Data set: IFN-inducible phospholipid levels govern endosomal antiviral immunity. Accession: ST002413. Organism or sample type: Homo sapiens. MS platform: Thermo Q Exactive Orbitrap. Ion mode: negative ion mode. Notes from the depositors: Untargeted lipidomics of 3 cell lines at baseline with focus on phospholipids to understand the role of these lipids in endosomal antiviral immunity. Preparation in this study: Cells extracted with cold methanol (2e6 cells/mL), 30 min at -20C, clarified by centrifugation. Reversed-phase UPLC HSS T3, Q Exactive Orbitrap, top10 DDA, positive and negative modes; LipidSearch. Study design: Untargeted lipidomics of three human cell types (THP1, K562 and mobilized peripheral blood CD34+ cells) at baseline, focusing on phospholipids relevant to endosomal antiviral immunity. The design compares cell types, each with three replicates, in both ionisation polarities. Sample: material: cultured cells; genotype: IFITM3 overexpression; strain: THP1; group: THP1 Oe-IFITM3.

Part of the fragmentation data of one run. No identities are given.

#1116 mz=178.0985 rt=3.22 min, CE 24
+ 0-15% at m/z 60.016,71.012,78.958,89.924,90.922,90.932,91.920,92.928,120.056,175.952.
++ 15-50% at m/z 96.968,178.098.
+++ 50-100% at m/z 59.013.

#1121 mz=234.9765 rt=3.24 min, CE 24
+ 0-15% at m/z 191.984,207.952.
+++ 50-100% at m/z 59.013.

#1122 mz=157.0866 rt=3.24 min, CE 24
+ 0-15% at m/z 78.958,96.968,97.065,113.072,114.933,130.040,139.074.
++ 15-50% at m/z 59.013,100.932,113.096,113.925,116.928.
+++ 50-100% at m/z 115.920,157.087.

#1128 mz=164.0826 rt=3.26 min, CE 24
++ 15-50% at m/z 83.024,91.920,91.930,105.045,106.040,115.919,116.928,117.927,119.962,121.028,138.055,142.924,143.924,162.020.
+++ 50-100% at m/z 59.012,90.922,96.968,118.924,164.082.

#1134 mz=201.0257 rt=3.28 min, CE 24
+ 0-15% at m/z 116.928,157.035,199.170.
++ 15-50% at m/z 201.026.
+++ 50-100% at m/z 59.013.

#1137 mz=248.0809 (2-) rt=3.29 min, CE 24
+ 0-15% at m/z 57.124,62.983,69.698,99.544,113.468,152.629,153.143,184.001,215.724,257.361,281.043,309.681,309.902,394.659.
+++ 50-100% at m/z 248.081.

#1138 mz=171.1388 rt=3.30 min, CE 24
+ 0-15% at m/z 57.033,78.958,89.023,117.965,127.076,144.998.
++ 15-50% at m/z 127.112,168.989.
+++ 50-100% at m/z 171.139.

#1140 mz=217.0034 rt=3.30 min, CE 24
+ 0-15% at m/z 96.968.
+++ 50-100% at m/z 59.013,174.992,217.003.

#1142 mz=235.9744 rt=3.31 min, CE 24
+ 0-15% at m/z 191.983.
+++ 50-100% at m/z 59.013.

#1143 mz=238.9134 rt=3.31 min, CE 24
+ 0-15% at m/z 60.016,61.987,121.070,135.162,142.924,210.948,238.912.
++ 15-50% at m/z 116.927,194.905.
+++ 50-100% at m/z 59.013.

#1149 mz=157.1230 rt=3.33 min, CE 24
+ 0-15% at m/z 51.062,57.974,76.014,78.958,85.062,98.938,99.925,100.932,113.097,113.925,114.933,116.928,130.040,139.075.
++ 15-50% at m/z 59.013,115.920.
+++ 50-100% at m/z 157.123.

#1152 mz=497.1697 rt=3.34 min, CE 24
++ 15-50% at m/z 171.983,200.084,234.795.
+++ 50-100% at m/z 497.168.

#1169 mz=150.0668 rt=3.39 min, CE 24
++ 15-50% at m/z 66.033,67.029,79.029,80.049,107.974,109.039,118.899,125.047,136.016,148.051,150.066.
+++ 50-100% at m/z 65.013,65.997,92.024.

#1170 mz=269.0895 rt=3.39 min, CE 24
++ 15-50% at m/z 175.215,187.009,267.234.
+++ 50-100% at m/z 59.013.

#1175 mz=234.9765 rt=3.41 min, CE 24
+ 0-15% at m/z 191.984,207.952.
+++ 50-100% at m/z 59.013.

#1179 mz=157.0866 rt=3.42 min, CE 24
+ 0-15% at m/z 92.073,114.933.
++ 15-50% at m/z 59.012,99.925,100.932,113.096,113.925,116.928.
+++ 50-100% at m/z 115.920,157.087.

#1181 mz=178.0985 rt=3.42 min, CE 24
+ 0-15% at m/z 71.013,78.958,89.924,90.922,90.932,91.920,91.930,96.968,113.000,120.056.
++ 15-50% at m/z 92.928,178.099.
+++ 50-100% at m/z 59.013.

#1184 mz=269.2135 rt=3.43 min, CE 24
+ 0-15% at m/z 79.989,186.939.
++ 15-50% at m/z 187.010,267.235.
+++ 50-100% at m/z 59.013,269.215.

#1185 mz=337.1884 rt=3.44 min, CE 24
+++ 50-100% at m/z 51.094,52.155,53.407,59.108,61.714,94.757,105.886,178.731,209.455,232.846,316.135.

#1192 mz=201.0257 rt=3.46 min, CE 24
+ 0-15% at m/z 116.927,157.035,199.134,199.170.
++ 15-50% at m/z 201.025.
+++ 50-100% at m/z 59.013.

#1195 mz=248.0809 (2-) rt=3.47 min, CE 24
+ 0-15% at m/z 61.685,66.616,70.560,71.542,73.139,91.756,105.149,184.001,220.130,365.536,466.814.
+++ 50-100% at m/z 248.080.

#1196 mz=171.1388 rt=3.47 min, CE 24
+ 0-15% at m/z 52.925,59.012,83.988,101.991,120.843,153.092.
++ 15-50% at m/z 89.023,127.112,144.998.
+++ 50-100% at m/z 171.138.

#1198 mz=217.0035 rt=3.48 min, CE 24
+ 0-15% at m/z 96.968,215.010.
+++ 50-100% at m/z 59.013,174.992,217.003.

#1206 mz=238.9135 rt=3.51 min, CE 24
+ 0-15% at m/z 60.016,61.987,112.066,133.975,191.947,195.139,209.947,238.913.
++ 15-50% at m/z 116.927,194.905.
+++ 50-100% at m/z 59.013.

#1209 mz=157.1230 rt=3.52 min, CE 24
+ 0-15% at m/z 57.036,57.974,89.023,99.925,100.932,113.096,113.925,116.927,146.848,153.970,155.107.
++ 15-50% at m/z 59.012,115.920.
+++ 50-100% at m/z 157.123.

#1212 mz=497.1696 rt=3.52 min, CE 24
+ 0-15% at m/z 50.961,196.812,353.810,399.900,468.922.
++ 15-50% at m/z 171.983.
+++ 50-100% at m/z 497.168.

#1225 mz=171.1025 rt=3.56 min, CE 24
+ 0-15% at m/z 57.033,59.013,71.049,89.023,127.075,144.999,153.091,169.122.
++ 15-50% at m/z 127.112.
+++ 50-100% at m/z 171.102.

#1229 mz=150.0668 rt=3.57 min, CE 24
++ 15-50% at m/z 92.024,105.070,118.898,133.076,136.016,150.066.
+++ 50-100% at m/z 65.013,65.997.

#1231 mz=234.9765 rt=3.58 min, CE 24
+ 0-15% at m/z 191.984,207.952.
+++ 50-100% at m/z 59.013.

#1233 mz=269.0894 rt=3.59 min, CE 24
++ 15-50% at m/z 267.233.
+++ 50-100% at m/z 59.012.
